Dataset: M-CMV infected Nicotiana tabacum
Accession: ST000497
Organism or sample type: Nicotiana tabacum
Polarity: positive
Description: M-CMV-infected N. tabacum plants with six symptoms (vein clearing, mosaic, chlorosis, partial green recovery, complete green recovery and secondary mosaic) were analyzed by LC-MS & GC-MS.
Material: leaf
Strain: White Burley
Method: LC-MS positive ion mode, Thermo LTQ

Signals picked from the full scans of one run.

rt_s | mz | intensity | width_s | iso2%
165 | 578.4 | 1.5e4 | 5 | -
166 | 326.1 | 2.0e4 | 3 | -
166 | 468.5 | 1.4e4 | 4 | -
166 | 331.1 | 5.0e4 | 3 | -
166 | 500.1 | 2.7e4 | 3 | -
166 | 364.0 | 2.1e4 | 3 | -
166 | 439.4 | 1.9e4 | 4 | -
166 | 561.5 | 1.7e4 | 3 | -
166 | 830.7 | 1.5e4 | 2 | -
166 | 317.3 | 1.4e4 | 3 | -
167 | 377.3 | 3.3e4 | 2 | -
167 | 510.0 | 2.4e4 | 2 | -
167 | 225.1 | 2.3e4 | 5 | -
167 | 500.7 | 2.2e4 | 3 | -
167 | 381.3 | 2.1e4 | 2 | -
167 | 672.4 | 1.7e4 | 4 | -
167 | 359.2 | 1.6e4 | 4 | -
167 | 853.9 | 7.3e4 | 2 | -
167 | 849.7 | 6.2e4 | 2 | -
167 | 351.0 | 5.4e4 | 2 | -
167 | 272.9 | 4.3e4 | 2 | -
167 | 480.0 | 3.9e4 | 1 | -
167 | 403.9 | 3.7e4 | 2 | -
167 | 420.8 | 3.3e4 | 2 | -
167 | 997.5 | 2.7e4 | 1 | -
167 | 583.2 | 2.7e4 | 4 | -
167 | 415.3 | 2.6e4 | 3 | -
167 | 262.2 | 2.4e4 | 3 | -
167 | 259.7 | 2.2e4 | 4 | -
167 | 384.2 | 2.1e4 | 3 | -
167 | 653.1 | 1.8e4 | 3 | -
167 | 591.1 | 1.8e4 | 2 | -
167 | 585.1 | 1.7e4 | 2 | -
167 | 380.2 | 1.3e4 | 4 | -
167 | 618.4 | 1.3e4 | 4 | -
167 | 498.3 | 3.8e4 | 3 | -
167 | 482.4 | 2.7e4 | 3 | -
167 | 593.2 | 2.2e4 | 2 | -
167 | 464.1 | 2.1e4 | 3 | -
167 | 654.1 | 2.1e4 | 2 | -
